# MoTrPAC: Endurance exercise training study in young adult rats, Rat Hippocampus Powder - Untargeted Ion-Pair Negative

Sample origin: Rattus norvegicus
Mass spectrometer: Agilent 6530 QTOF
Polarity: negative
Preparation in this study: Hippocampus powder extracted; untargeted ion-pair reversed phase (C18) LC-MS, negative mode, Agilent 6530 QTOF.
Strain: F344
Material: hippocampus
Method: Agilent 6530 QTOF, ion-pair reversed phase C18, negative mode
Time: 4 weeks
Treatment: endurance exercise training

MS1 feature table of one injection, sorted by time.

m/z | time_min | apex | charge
709.089 | 10.54 | 1.8e3 | 1
1172.161 | 10.54 | 1.1e3 | -
721.294 | 10.54 | 9.6e2 | -
795.260 | 10.56 | 3.5e3 | 1
509.140 | 10.56 | 3.3e3 | -
569.026 | 10.56 | 3.2e3 | -
798.238 | 10.56 | 2.5e3 | -
1051.950 | 10.56 | 2.4e3 | 1
830.191 | 10.56 | 2.2e3 | 1
654.003 | 10.56 | 2.0e3 | -
512.115 | 10.56 | 2.0e3 | -
738.983 | 10.56 | 1.7e3 | -
959.129 | 10.56 | 1.5e3 | -
591.144 | 10.56 | 1.4e3 | 1
1062.014 | 10.56 | 1.3e3 | -
996.013 | 10.56 | 1.3e3 | -
731.068 | 10.56 | 1.3e3 | -
877.261 | 10.56 | 9.4e2 | 1
1029.021 | 10.56 | 9.1e2 | -
515.090 | 10.57 | 2.2e3 | -
937.149 | 10.57 | 1.4e3 | 1
1007.042 | 10.57 | 1.0e3 | -
600.069 | 10.57 | 1.0e3 | -
883.215 | 10.57 | 1.0e3 | 1
896.119 | 10.57 | 9.0e2 | -
428.142 | 10.59 | 1.2e3 | -
1064.082 | 10.59 | 1.0e3 | -
410.144 | 10.61 | 1.3e3 | -
622.991 | 10.62 | 3.7e3 | 1
685.986 | 10.62 | 1.8e3 | -
792.945 | 10.62 | 1.7e3 | -
1152.002 | 10.62 | 9.6e2 | -
707.969 | 10.64 | 2.8e3 | -
790.125 | 10.64 | 1.2e3 | -
521.983 | 10.66 | 3.6e3 | -
793.100 | 10.66 | 2.7e3 | 1
771.117 | 10.66 | 1.4e3 | -
878.074 | 10.66 | 1.2e3 | -
963.055 | 10.66 | 1.0e3 | -
543.966 | 10.66 | 9.9e2 | -
665.156 | 10.67 | 1.7e3 | -
847.136 | 10.67 | 1.2e3 | -
645.015 | 10.67 | 9.3e2 | -
533.174 | 10.69 | 1.1e3 | -
828.114 | 10.71 | 2.3e3 | 1
891.109 | 10.71 | 2.2e3 | 1
1057.155 | 10.71 | 1.5e3 | 1
1035.173 | 10.72 | 2.4e3 | 1
869.124 | 10.72 | 1.8e3 | 1
771.071 | 10.72 | 1.1e3 | -
976.086 | 10.74 | 1.4e3 | 1
463.113 | 10.74 | 1.0e3 | -
621.037 | 10.76 | 2.7e3 | 1
482.960 | 10.76 | 1.1e3 | -
1127.199 | 10.77 | 1.1e3 | -
1096.577 | 10.77 | 9.3e2 | 1
638.031 | 10.79 | 2.5e3 | 1
342.044 | 10.79 | 1.8e3 | -
729.059 | 10.79 | 1.5e3 | -
427.024 | 10.79 | 9.3e2 | -
1149.185 | 10.79 | 9.2e2 | 1
551.200 | 10.79 | 8.9e2 | -
707.078 | 10.81 | 3.4e3 | -
1050.129 | 10.81 | 2.1e3 | 1
1072.108 | 10.81 | 1.3e3 | -
896.328 | 10.81 | 1.0e3 | -
826.013 | 10.81 | 9.5e2 | -
302.052 | 10.82 | 3.6e3 | -
1006.166 | 10.82 | 3.1e3 | -
1028.147 | 10.82 | 2.9e3 | -
419.988 | 10.82 | 1.7e3 | -
1170.107 | 10.82 | 1.5e3 | 1
879.972 | 10.82 | 9.6e2 | -
755.074 | 10.84 | 2.6e3 | 1
432.126 | 10.84 | 2.5e3 | -
364.025 | 10.84 | 1.1e3 | -
631.954 | 10.84 | 8.9e2 | -
893.003 | 10.86 | 2.9e3 | 1
1087.133 | 10.86 | 1.7e3 | 1
914.985 | 10.86 | 1.6e3 | 1
827.058 | 10.86 | 1.4e3 | -
1109.116 | 10.86 | 1.2e3 | -
882.976 | 10.86 | 9.2e2 | -
865.020 | 10.86 | 9.1e2 | -
621.927 | 10.87 | 1.5e3 | -
886.991 | 10.87 | 1.3e3 | -
625.942 | 10.87 | 1.0e3 | -
521.007 | 10.87 | 9.7e2 | -
590.929 | 10.87 | 9.3e2 | -
1013.985 | 10.89 | 2.7e3 | 1
549.953 | 10.89 | 2.4e3 | -
1100.906 | 10.89 | 1.9e3 | -
776.111 | 10.89 | 1.8e3 | -
728.152 | 10.89 | 1.8e3 | 1
603.957 | 10.89 | 1.5e3 | -
1065.897 | 10.89 | 1.5e3 | -
558.900 | 10.89 | 1.4e3 | -
739.202 | 10.89 | 1.3e3 | 1
1122.895 | 10.89 | 1.2e3 | -
1068.901 | 10.89 | 1.1e3 | -
